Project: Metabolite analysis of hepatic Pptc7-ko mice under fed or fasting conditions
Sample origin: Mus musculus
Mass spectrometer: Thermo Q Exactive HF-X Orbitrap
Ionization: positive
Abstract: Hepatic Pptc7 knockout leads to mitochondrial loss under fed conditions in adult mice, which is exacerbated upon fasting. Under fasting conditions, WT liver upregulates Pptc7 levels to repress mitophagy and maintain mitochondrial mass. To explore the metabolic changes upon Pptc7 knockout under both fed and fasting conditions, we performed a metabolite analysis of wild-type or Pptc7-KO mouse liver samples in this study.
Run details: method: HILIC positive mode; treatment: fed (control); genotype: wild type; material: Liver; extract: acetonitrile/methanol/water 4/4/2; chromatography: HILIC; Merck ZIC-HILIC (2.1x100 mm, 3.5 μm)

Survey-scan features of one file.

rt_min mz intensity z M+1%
5.02 201.1672 3.5e5 - -
5.05 188.0559 1.5e6 - -
5.06 334.2944 8.4e5 - -
5.14 246.2423 4.1e6 1 14
5.14 332.1994 3.8e5 - -
5.14 305.2251 3.4e6 1 16
5.14 298.1140 3.8e5 - -
5.14 237.1085 3.5e5 - -
5.17 132.0476 2.3e6 1 6
5.17 211.9960 7.0e5 - -
5.18 278.2143 3.4e5 - -
5.22 892.6926 2.7e6 1 64
5.25 112.0871 1.8e6 1 7
5.25 106.0687 8.5e5 - -
5.26 894.6995 5.4e5 - -
5.26 232.2540 5.2e5 - -
5.27 246.1695 1.0e6 - -
5.30 323.1240 1.2e6 1 19
5.30 305.1311 3.5e5 - -
5.31 186.2213 9.5e5 - -
5.32 210.1332 4.0e6 1 9
5.36 687.4411 5.4e5 - -
5.36 358.2369 3.9e5 - -
5.37 665.4591 2.7e6 - -
5.37 364.2838 1.1e6 1 27
5.37 694.4947 9.3e5 - -
5.37 798.5054 4.5e5 - -
5.38 173.0822 4.8e5 - -
5.41 107.9670 2.2e6 - -
5.43 301.1938 3.4e6 - -
5.44 501.4076 3.7e5 1 37
5.51 695.4981 4.2e5 - -
5.52 864.6615 9.0e5 1 72
5.52 774.5325 6.9e5 - -
5.57 97.0764 1.5e6 1 6
5.60 349.2511 4.1e5 - -
5.61 248.1133 5.1e5 - -
5.64 293.1200 4.0e5 - -
5.65 151.1227 1.3e6 - -
5.70 776.5104 4.3e5 - -
5.70 250.0793 3.6e5 - -
5.71 298.1313 7.1e5 - -
5.71 278.1435 4.6e5 - -
5.71 237.1085 3.5e5 - -
5.72 143.0813 4.6e5 - -
5.74 148.0246 3.0e6 - -
5.74 277.1397 3.0e6 - -
5.76 645.2394 4.2e5 - -
5.77 81.0452 1.4e6 - -
5.77 98.0716 7.7e5 - -
5.78 356.2536 1.5e6 1 19
5.79 228.0974 6.2e5 - -
5.79 232.1539 5.9e5 - -
5.81 775.5357 4.0e5 - -
5.89 538.2801 3.7e6 1 31
5.89 462.2663 3.2e6 - -
5.89 533.3247 2.6e6 1 33
5.89 560.2619 1.6e6 1 30
5.89 498.2875 1.6e6 1 34
5.89 516.2982 1.0e6 1 33
5.89 374.3621 9.2e5 1 29
5.89 607.3901 7.3e5 - -
5.89 166.0972 5.7e5 - -
5.89 159.0762 5.2e5 - -
5.89 576.2357 5.1e5 1 27
5.90 188.0559 9.7e5 1 10
5.91 86.0969 2.3e6 - -
5.91 104.0709 3.4e5 - -
5.93 186.1849 5.7e5 - -
5.94 554.2541 5.1e5 - -
5.95 156.1017 5.7e5 - -
5.97 708.5104 1.7e6 - -
5.97 262.2371 1.7e6 - -
5.98 301.1938 1.5e6 - -
5.98 681.4824 1.3e6 - -
5.98 463.2696 9.4e5 - -
6.03 192.0298 1.7e6 - -
6.04 709.5138 8.5e5 - -
6.04 608.3934 3.5e5 - -
6.07 250.1288 4.6e5 - -
6.07 208.0038 4.4e5 - -
6.10 748.5259 5.3e5 1 53
6.10 836.6328 5.1e5 1 74
6.13 104.1073 1.8e6 - -
6.13 74.0970 1.3e6 - -
6.13 161.1282 1.3e6 - -
6.15 132.0476 1.9e6 - -
6.16 724.5270 5.4e5 1 57
6.16 345.2199 3.9e5 - -
6.16 682.4854 3.7e5 - -
6.20 194.0843 3.4e6 - -
6.20 346.3308 3.2e6 1 24
6.20 84.0812 1.1e6 - -
6.20 138.1024 7.1e5 - -
6.21 308.1504 3.6e5 - -
6.24 123.0553 2.1e6 - -
6.25 216.0661 9.2e5 - -
6.25 289.2562 6.0e5 - -
6.25 338.3410 3.7e5 - -
6.25 232.0399 3.5e5 - -
